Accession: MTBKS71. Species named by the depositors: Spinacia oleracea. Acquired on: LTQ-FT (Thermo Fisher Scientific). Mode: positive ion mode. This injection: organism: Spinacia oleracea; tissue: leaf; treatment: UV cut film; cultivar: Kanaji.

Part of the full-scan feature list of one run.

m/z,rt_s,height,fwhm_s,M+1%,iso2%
1240.445,1877,6.6e3,14,-,-
691.021,1879,1.5e4,9,-,-
614.242,1879,1.5e4,20,-,-
541.282,1879,1.4e4,26,49,-
552.820,1879,1.2e4,20,-,-
394.872,1879,1.0e4,11,-,-
993.112,1879,7.8e3,16,-,-
1002.556,1880,6.7e3,11,-,-
683.162,1884,1.6e4,9,28,-
614.258,1884,1.3e4,11,-,-
309.998,1884,1.2e4,28,-,-
552.834,1884,1.1e4,13,-,-
378.030,1886,6.6e3,69,-,-
1002.354,1888,8.0e3,18,-,-
552.845,1888,7.0e3,18,-,-
614.236,1892,1.1e4,10,-,-
552.813,1892,8.9e3,8,-,-
236.184,1893,1.7e4,13,-,-
308.001,1893,1.0e4,24,-,-
502.570,1893,8.1e3,10,-,-
381.036,1895,8.9e3,17,-,-
541.282,1897,2.3e4,92,-,-
614.269,1899,1.3e4,19,-,-
309.998,1899,9.1e3,23,-,-
691.044,1901,1.2e4,17,-,-
1105.640,1901,8.7e3,47,-,-
394.889,1901,8.6e3,23,-,-
502.587,1907,8.7e3,19,-,-
460.706,1907,8.3e3,17,-,-
551.353,1911,1.3e4,61,-,-
350.117,1912,2.3e4,111,-,-
691.055,1912,1.5e4,13,-,-
614.273,1912,1.5e4,11,-,-
789.769,1912,1.2e4,28,-,-
394.894,1912,9.9e3,17,-,-
425.269,1912,8.9e3,24,-,-
921.392,1912,8.3e3,19,-,-
1105.666,1912,7.8e3,11,-,-
470.358,1912,7.3e3,103,-,-
541.617,1916,7.9e3,38,-,-
691.021,1918,1.5e4,11,-,-
552.821,1918,1.3e4,11,-,-
789.734,1918,1.1e4,11,-,-
502.566,1918,9.5e3,13,-,-
1004.820,1918,9.3e3,7,-,-
921.353,1918,9.2e3,19,-,-
425.249,1918,9.2e3,13,-,-
460.686,1918,9.2e3,15,-,-
1105.621,1918,8.7e3,30,-,-
614.241,1920,1.4e4,25,-,-
552.812,1920,1.2e4,23,-,-
394.872,1920,8.7e3,13,-,-
425.243,1920,8.4e3,19,-,-
460.679,1920,7.8e3,9,-,-
691.034,1925,1.2e4,15,-,-
614.216,1927,1.1e4,11,-,-
690.991,1927,1.1e4,13,-,-
394.857,1927,7.1e3,10,-,-
691.009,1929,1.4e4,23,-,-
614.232,1929,1.4e4,25,-,-
460.679,1929,8.9e3,8,-,-
502.558,1929,8.3e3,23,-,-
551.854,1933,9.1e3,43,-,-
803.260,1935,1.0e4,23,-,-
502.571,1935,9.5e3,39,-,-
394.876,1935,8.5e3,21,-,-
667.131,1937,1.5e4,10,39,-
691.031,1937,1.5e4,31,-,-
614.249,1937,1.3e4,29,-,-
394.880,1939,8.7e3,25,-,-
927.460,1941,2.0e4,8,44,-
803.461,1941,1.8e4,25,-,-
795.418,1941,1.1e4,10,58,-
944.486,1941,1.1e4,8,-,-
803.862,1943,1.4e4,33,-,-
309.998,1943,1.1e4,29,-,-
789.764,1943,8.9e3,6,-,-
803.661,1945,2.0e4,25,-,-
381.036,1947,9.9e3,80,-,-
789.712,1947,7.3e3,11,-,-
804.063,1948,1.1e4,16,-,-
789.750,1948,1.1e4,27,-,-
818.413,1948,7.6e3,52,-,-
460.691,1948,7.0e3,33,-,-
304.640,1948,6.7e3,33,-,-
394.885,1948,6.7e3,25,-,-
382.030,1951,7.4e3,39,-,-
691.039,1953,1.3e4,12,-,-
614.272,1953,1.0e4,25,-,-
691.055,1953,9.5e3,10,-,-
789.775,1953,8.5e3,12,-,-
552.844,1953,8.5e3,25,-,-
394.890,1953,8.2e3,18,-,-
1105.636,1955,7.9e3,10,-,-
266.233,1955,7.2e3,40,-,-
552.832,1956,1.2e4,31,-,-
804.063,1956,1.0e4,8,-,-
502.577,1956,8.7e3,16,-,-
1382.030,1956,8.2e3,18,-,-
460.694,1956,7.6e3,14,-,-
308.001,1959,1.2e4,42,-,-
789.740,1959,8.8e3,14,-,-
690.996,1962,1.5e4,17,-,-
797.434,1962,1.2e4,9,-,-
394.861,1962,1.0e4,30,-,-
502.544,1962,8.9e3,25,-,-
425.233,1962,8.7e3,11,-,-
649.344,1964,2.0e4,9,-,-
394.857,1966,1.0e4,19,-,-
789.697,1972,1.3e4,13,-,-
921.307,1972,8.8e3,11,-,-
614.204,1972,8.1e3,17,-,-
690.986,1974,1.4e4,7,-,-
614.215,1974,1.4e4,19,-,-
309.998,1974,1.2e4,70,-,-
425.228,1974,7.7e3,13,-,-
236.184,1976,2.0e4,7,-,-
460.671,1976,7.2e3,17,-,-
552.808,1977,1.1e4,7,-,-
394.865,1977,9.2e3,9,-,-
425.239,1977,8.4e3,21,-,-
502.555,1977,7.7e3,15,-,-
368.541,1977,7.7e3,17,-,-
316.285,1979,1.8e4,7,-,-
1381.972,1979,8.5e3,15,-,-
921.336,1979,8.3e3,11,-,-
487.291,1979,8.2e3,8,-,-
1105.594,1979,8.2e3,21,-,-
394.873,1983,8.4e3,15,-,-
502.562,1983,8.3e3,42,-,-
614.240,1987,1.3e4,13,-,-
810.889,1987,1.3e4,703,-,-
236.183,1989,9.9e3,21,20,-
614.215,1991,1.3e4,34,-,-
789.696,1991,1.0e4,10,-,-
425.228,1991,8.4e3,10,-,-
690.989,1993,1.4e4,19,-,-
507.273,1995,2.5e4,36,28,-
552.817,1997,1.2e4,29,-,-
541.616,1998,7.4e3,44,-,-
681.147,2000,1.5e4,10,43,-
697.141,2000,9.8e3,11,-,-
460.683,2000,8.6e3,29,-,-
691.019,2004,1.4e4,38,-,-
614.241,2004,1.4e4,17,-,-
394.870,2004,1.0e4,15,-,-
381.036,2004,9.9e3,63,-,-
1381.969,2004,8.7e3,25,-,-
425.246,2004,8.0e3,46,-,-
460.674,2006,8.9e3,30,-,-
690.989,2008,1.4e4,11,-,-
394.857,2008,9.3e3,8,-,-
502.545,2008,8.9e3,25,-,-
607.266,2008,7.7e3,49,-,-
691.003,2014,1.5e4,32,-,-
236.182,2014,7.9e3,8,-,-
789.717,2016,1.2e4,34,-,-
1105.588,2016,8.8e3,27,-,-
921.331,2016,8.7e3,27,-,-
552.796,2019,1.3e4,19,-,-
789.697,2019,9.9e3,13,-,-
394.855,2019,9.8e3,6,-,-
425.227,2019,8.6e3,10,-,-
651.136,2021,8.9e3,9,-,-
236.184,2023,2.0e4,55,-,-
614.228,2023,1.4e4,27,-,-
394.866,2023,9.1e3,13,-,-
502.553,2023,8.5e3,30,-,-
425.239,2023,8.3e3,25,-,-
691.022,2029,1.4e4,15,-,-
789.736,2029,1.2e4,17,-,-
599.411,2029,1.0e4,43,-,-
502.569,2029,8.9e3,19,-,-
394.874,2029,8.6e3,23,-,-
921.358,2029,8.3e3,10,-,-
691.034,2031,1.5e4,9,-,-
789.750,2031,1.2e4,10,-,-
425.258,2031,9.8e3,8,-,-
614.253,2032,1.6e4,10,-,-
552.836,2032,7.7e3,11,-,-
552.825,2034,1.1e4,19,-,-
394.878,2034,9.0e3,10,-,-
425.251,2034,8.0e3,29,-,-
460.688,2034,7.6e3,19,-,-
541.282,2036,2.2e4,72,-,-
921.327,2036,8.0e3,15,-,-
382.030,2036,6.6e3,32,-,-
350.117,2038,2.1e4,32,-,-
308.001,2042,1.0e4,11,-,-
425.226,2042,7.2e3,20,-,-
821.418,2042,7.2e3,11,-,-
469.354,2044,2.2e4,472,-,-
690.988,2044,1.4e4,13,-,-
614.216,2044,1.3e4,19,-,-
345.061,2044,1.2e4,11,-,-
552.797,2044,1.1e4,24,-,-
789.699,2044,1.1e4,15,-,-
502.543,2044,8.1e3,17,-,-
350.117,2047,2.0e4,55,-,-
690.970,2047,1.3e4,17,-,-
789.674,2047,9.0e3,13,-,-
552.788,2049,8.7e3,17,-,-
921.311,2051,7.8e3,13,-,-
690.994,2053,1.4e4,8,-,-
308.001,2053,1.1e4,15,-,-
1105.568,2053,8.1e3,24,-,-
781.439,2053,7.7e3,15,49,-
425.231,2053,7.2e3,24,-,-
460.666,2053,6.9e3,19,-,-
795.418,2055,1.5e4,10,40,-
930.508,2055,1.2e4,10,56,-
394.858,2055,9.1e3,26,-,-
812.444,2055,8.9e3,10,-,-
649.396,2055,6.6e3,8,-,-
614.229,2057,1.5e4,10,-,-
789.716,2057,1.1e4,10,-,-
309.998,2057,9.8e3,10,-,-
460.675,2057,7.9e3,24,-,-
425.239,2057,7.9e3,15,-,-
812.420,2059,1.1e4,70,-,-
1276.924,2061,2.1e4,13,80,-
1276.674,2061,1.6e4,13,129,-
614.245,2061,1.2e4,19,-,-
448.247,2061,9.1e3,10,-,-
552.815,2063,1.2e4,30,-,-
1289.173,2063,7.6e3,8,-,-
691.017,2065,1.4e4,19,-,-
811.889,2065,8.9e3,8,-,-
921.352,2065,7.5e3,13,-,-
691.030,2066,1.4e4,19,-,-
308.001,2066,1.2e4,8,20,-
1105.625,2066,7.8e3,13,-,-
614.252,2068,1.5e4,23,-,-
425.254,2068,8.8e3,21,-,-
460.691,2068,8.6e3,21,-,-
368.553,2068,6.7e3,25,-,-
309.998,2072,1.1e4,15,-,-
425.242,2072,8.5e3,21,-,-
308.001,2074,1.1e4,7,-,-
394.868,2074,9.3e3,13,-,-
614.205,2076,9.7e3,11,-,-
690.976,2076,9.6e3,9,-,-
236.184,2078,1.7e4,11,-,-
394.862,2078,9.5e3,25,-,-
856.455,2080,1.2e4,9,54,-
378.030,2080,7.1e3,32,-,-
304.640,2080,6.7e3,47,-,-
691.008,2081,1.4e4,21,-,-
394.872,2081,9.2e3,36,-,-
381.036,2081,8.8e3,51,-,-
502.561,2081,8.6e3,43,-,-
552.808,2083,1.1e4,26,-,-
789.719,2083,1.0e4,13,-,-
921.339,2083,8.5e3,23,-,-
460.679,2083,7.7e3,24,-,-
309.998,2085,1.2e4,23,-,-
394.885,2089,9.2e3,13,-,-
502.578,2089,8.9e3,27,-,-
541.616,2089,7.4e3,57,-,-
789.690,2091,8.7e3,11,-,-
1237.692,2093,1.3e4,15,196,-
614.255,2093,1.3e4,13,-,-
552.831,2093,1.2e4,13,-,-
551.353,2095,1.3e4,146,32,-
308.001,2097,1.1e4,9,-,-
1105.626,2100,8.6e3,40,-,-
309.998,2102,1.1e4,17,-,-
691.029,2104,1.4e4,49,-,-
368.554,2104,7.0e3,23,-,-
502.570,2106,8.6e3,23,-,-
460.691,2106,7.8e3,26,-,-
789.755,2108,1.2e4,30,-,-
812.420,2108,1.0e4,201,-,-
1105.646,2108,8.6e3,21,-,-
425.262,2108,7.8e3,19,-,-
1382.040,2108,7.6e3,15,-,-
921.375,2108,7.4e3,30,-,-
691.041,2110,1.3e4,8,-,-
552.835,2110,1.1e4,17,-,-
460.699,2110,7.7e3,30,-,-
614.241,2116,1.3e4,17,-,-
789.739,2116,1.1e4,51,-,-
552.819,2116,1.1e4,13,-,-
394.873,2116,8.7e3,28,-,-
425.248,2116,8.6e3,26,-,-
460.684,2116,7.0e3,9,-,-
378.030,2116,6.8e3,57,-,-
350.117,2117,2.1e4,25,-,-
541.282,2117,2.0e4,79,-,-
381.036,2119,9.8e3,32,-,-
842.419,2121,8.9e3,51,-,-
1382.015,2121,8.1e3,38,-,-
921.357,2121,8.0e3,43,-,-
304.640,2121,6.9e3,28,-,-
490.294,2123,1.2e4,11,-,-
617.421,2123,9.4e3,11,61,-
614.257,2125,1.1e4,17,-,-
309.998,2127,1.1e4,19,-,-
236.184,2129,1.9e4,28,-,-
826.396,2129,1.7e4,73,30,-
691.009,2129,1.1e4,32,-,-
552.800,2129,8.7e3,11,-,-
551.353,2132,1.4e4,71,-,-
308.001,2132,1.3e4,13,-,-
552.809,2134,8.5e3,23,-,-
839.372,2136,8.8e3,70,-,-
1105.570,2138,7.3e3,11,-,-
690.996,2140,1.5e4,8,-,-
614.221,2140,1.3e4,19,-,-
552.799,2140,1.2e4,11,-,-
394.857,2140,9.9e3,6,-,-
381.036,2140,9.8e3,47,-,-
818.413,2140,8.1e3,41,-,-
921.317,2140,7.5e3,13,-,-
460.670,2140,7.5e3,21,-,-
236.184,2142,1.9e4,13,-,-
551.855,2142,9.1e3,70,-,-
470.358,2146,7.4e3,49,-,-
308.001,2148,1.1e4,8,-,-
691.033,2148,1.0e4,13,-,-
614.255,2148,9.6e3,13,-,-
552.831,2148,7.7e3,13,-,-
897.487,2149,2.4e4,9,48,-
914.513,2149,2.2e4,11,58,-
765.444,2149,1.0e4,9,42,-
1382.014,2149,8.4e3,9,-,-
541.615,2149,8.0e3,22,-,-
394.884,2149,7.7e3,8,-,-
921.360,2149,7.7e3,9,-,-
439.358,2151,1.9e4,11,33,-
614.242,2155,1.7e4,42,-,-
552.820,2155,1.3e4,42,-,-
789.726,2155,1.2e4,23,-,-
394.874,2155,1.2e4,30,-,-
425.246,2155,1.1e4,14,-,-
502.562,2155,1.0e4,21,-,-
460.683,2155,8.8e3,12,-,-
508.341,2157,1.7e4,39,-,-
691.020,2157,1.6e4,64,-,-
502.566,2157,9.9e3,30,-,-
382.030,2157,7.3e3,107,-,-
350.117,2159,2.1e4,51,-,-
789.735,2159,1.3e4,23,-,-
541.276,2159,1.1e4,15,-,-
425.251,2159,8.3e3,32,-,-
691.045,2161,1.8e4,9,-,-
236.184,2163,2.0e4,19,-,-
1125.080,2163,1.5e4,13,-,-
394.890,2163,1.0e4,29,-,-
617.421,2163,8.7e3,11,-,-
1125.581,2163,7.3e3,13,-,-
1499.773,2165,9.4e3,11,-,-
1124.830,2165,9.3e3,21,163,-
1461.434,2165,7.3e3,15,173,-
614.255,2174,2.3e4,16,-,-
225.796,2174,1.8e4,8,-,-
502.576,2174,1.5e4,29,-,-
715.332,2174,1.5e4,14,43,-
460.691,2174,1.0e4,36,-,-
691.037,2176,2.2e4,16,-,-
552.832,2176,2.0e4,29,-,-
338.693,2176,1.8e4,8,-,-
789.755,2176,1.8e4,21,-,-
394.883,2176,1.7e4,14,-,-
425.259,2176,1.5e4,19,-,-
460.697,2176,1.4e4,27,-,-
1105.641,2176,1.2e4,29,-,-
368.559,2176,1.1e4,16,-,-
1026.488,2176,1.0e4,14,-,-
736.414,2176,1.0e4,12,-,-
704.333,2176,8.9e3,8,-,-
766.404,2176,8.7e3,12,-,-
347.200,2176,8.1e3,10,-,-
345.524,2176,8.0e3,23,-,-
747.430,2176,7.8e3,12,-,-
1148.603,2178,1.6e4,12,142,-
502.582,2178,1.3e4,10,-,-
1132.742,2178,1.3e4,23,74,-
394.887,2178,1.3e4,13,-,-
696.350,2178,8.9e3,10,98,-
1458.488,2178,8.7e3,10,-,-
1052.411,2178,7.4e3,8,-,-
614.263,2180,2.1e4,8,-,-
552.838,2180,1.6e4,10,-,-
309.998,2180,1.3e4,75,-,-
425.263,2180,1.2e4,10,-,-
460.701,2180,1.1e4,8,-,-
381.036,2180,8.8e3,34,-,-
368.564,2180,7.5e3,16,-,-
607.266,2180,6.8e3,47,-,-
249.206,2184,1.9e4,17,-,-
691.062,2184,1.2e4,11,-,-
614.274,2184,1.0e4,11,-,-
925.018,2184,9.1e3,9,-,-
614.285,2184,9.0e3,9,-,-
616.344,2184,7.2e3,9,67,-
394.900,2184,6.9e3,15,-,-
502.590,2184,6.8e3,13,-,-
394.894,2184,6.6e3,27,-,-
266.233,2186,1.6e4,17,22,-
